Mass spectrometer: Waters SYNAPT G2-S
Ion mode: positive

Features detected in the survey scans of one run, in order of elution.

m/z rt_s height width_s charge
307.055 320 4.9e2 27 -
351.110 321 5.4e2 12 -
150.026 321 4.9e2 6 -
665.414 321 4.6e2 13 -
200.089 321 4.3e2 47 -
291.068 322 5.7e2 16 -
781.140 323 4.9e2 25 -
702.526 323 4.6e2 10 -
142.085 323 4.2e2 18 -
210.051 325 4.3e2 8 -
571.591 325 4.1e2 10 -
389.114 325 4.0e2 8 -
314.137 326 4.9e2 28 -
313.104 326 4.4e2 10 -
354.280 326 4.3e2 14 -
307.046 326 4.0e2 8 -
164.969 327 8.9e2 106 -
176.873 327 5.8e2 15 -
423.157 327 5.0e2 10 -
327.119 327 4.4e2 14 -
540.438 327 4.3e2 9 -
421.235 328 8.9e2 11 -
416.126 328 6.5e2 8 -
284.991 329 8.6e2 112 -
217.101 329 7.1e2 45 -
365.151 329 6.6e2 14 -
400.077 329 4.7e2 33 -
385.286 329 4.4e2 17 -
333.111 329 4.2e2 8 -
254.047 330 8.0e2 24 -
160.899 330 7.0e2 48 -
404.099 330 5.9e2 7 -
780.138 330 5.7e2 50 -
472.443 330 4.7e2 39 -
339.118 331 9.7e2 38 -
780.146 331 4.1e2 16 -
146.980 332 4.8e2 23 -
371.221 332 4.7e2 29 -
547.352 332 4.2e2 11 -
180.967 333 7.9e2 27 -
